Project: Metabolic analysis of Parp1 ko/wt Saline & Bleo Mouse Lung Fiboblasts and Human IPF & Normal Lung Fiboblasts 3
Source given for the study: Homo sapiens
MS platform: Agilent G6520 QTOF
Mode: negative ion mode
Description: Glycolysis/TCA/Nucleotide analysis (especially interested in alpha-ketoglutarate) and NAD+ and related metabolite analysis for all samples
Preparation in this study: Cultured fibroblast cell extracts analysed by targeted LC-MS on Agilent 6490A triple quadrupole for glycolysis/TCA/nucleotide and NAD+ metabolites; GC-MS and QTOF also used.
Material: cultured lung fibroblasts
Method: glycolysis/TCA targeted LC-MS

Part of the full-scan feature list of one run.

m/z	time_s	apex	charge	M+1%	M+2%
305.247	38	9.2e2	-	-	-
469.942	38	8.9e2	-	-	-
303.227	38	8.4e2	-	-	-
201.036	38	8.3e2	-	-	-
265.005	38	8.2e2	-	-	-
984.995	38	7.7e2	-	-	-
503.962	38	7.5e2	-	-	-
709.940	38	6.7e2	-	-	-
989.017	38	6.4e2	-	-	-
195.028	38	6.3e2	-	-	-
1092.139	38	5.8e2	-	-	-
882.014	38	5.7e2	-	-	-
1080.008	38	5.1e2	-	-	-
311.166	39	9.2e2	-	-	-
935.964	39	8.2e2	-	-	-
225.077	39	6.2e2	-	-	-
279.233	39	5.4e2	-	-	-
340.997	40	5.4e2	-	-	-
924.051	40	5.3e2	-	-	-
209.068	41	8.8e2	-	-	-
197.805	44	5.9e2	-	-	-
298.998	45	8.4e2	-	-	-
999.005	45	6.8e2	-	-	-
265.149	45	5.4e2	-	-	-
165.040	46	7.9e2	-	-	-
121.033	47	1.2e3	-	-	-
239.058	47	8.4e2	-	-	-
223.023	48	1.3e3	-	-	-
176.985	48	1.1e3	-	-	-
935.964	48	9.6e2	-	-	-
271.085	48	7.7e2	-	-	-
262.059	48	7.6e2	-	-	-
181.004	48	5.5e2	-	-	-
840.000	48	5.1e2	-	-	-
313.075	49	6.0e2	-	-	-
1006.986	49	5.2e2	-	-	-
151.051	51	1.3e3	-	-	-
253.216	51	1.3e3	-	-	-
1008.003	51	1.1e3	-	-	-
262.062	51	9.3e2	-	-	-
258.919	51	8.8e2	-	-	-
250.038	51	8.2e2	-	-	-
709.944	51	8.2e2	-	-	-
152.931	51	7.5e2	-	-	-
1092.135	51	6.4e2	-	-	-
345.005	51	6.2e2	-	-	-
305.014	54	9.4e2	-	-	-
481.969	54	7.5e2	-	-	-
340.997	54	5.7e2	-	-	-
1006.971	54	5.4e2	-	-	-
210.930	55	1.1e3	-	-	-
235.181	55	9.3e2	-	-	-
211.065	55	6.7e2	-	-	-
113.023	55	5.3e2	-	-	-
269.247	56	8.7e2	-	-	-
117.012	57	5.4e2	-	-	-
225.079	59	7.7e2	-	-	-
293.180	59	5.3e2	-	-	-
242.176	60	7.3e2	-	-	-
449.096	60	5.3e2	-	-	-
174.990	61	1.2e3	-	-	-
305.021	61	1.2e3	-	-	-
199.169	61	7.0e2	-	-	-
112.986	61	5.8e2	-	-	-
858.972	62	5.9e2	-	-	-
388.820	62	5.2e2	-	-	-
177.037	63	8.6e2	-	-	-
1176.224	64	1.2e3	-	-	-
984.991	64	7.6e2	-	-	-
345.013	64	6.5e2	-	-	-
142.019	64	6.3e2	-	-	-
239.061	65	9.3e2	-	-	-
250.038	65	6.6e2	-	-	-
279.230	65	5.4e2	-	-	-
417.073	66	9.0e2	-	-	-
177.039	67	9.8e2	-	-	-
840.006	67	7.4e2	-	-	-
209.071	68	6.5e2	-	-	-
423.092	69	7.2e2	-	-	-
329.090	69	6.2e2	-	-	-
858.980	69	5.7e2	-	-	-
249.976	69	5.4e2	-	-	-
299.004	70	8.5e2	-	-	-
235.178	71	1.1e3	-	-	-
1036.061	71	6.2e2	-	-	-
828.998	71	6.0e2	-	-	-
209.067	72	8.3e2	-	-	-
709.939	72	7.1e2	-	-	-
157.086	72	6.6e2	-	-	-
265.146	72	6.1e2	-	-	-
274.051	73	1.1e3	-	-	-
316.062	73	7.7e2	-	-	-
116.072	73	5.1e2	-	-	-
286.101	74	1.1e3	-	-	-
347.009	76	9.1e2	-	-	-
165.039	76	8.6e2	-	-	-
152.930	76	6.2e2	-	-	-
239.061	76	5.9e2	-	-	-
1008.005	77	1.3e3	-	-	-
757.982	77	9.4e2	-	-	-
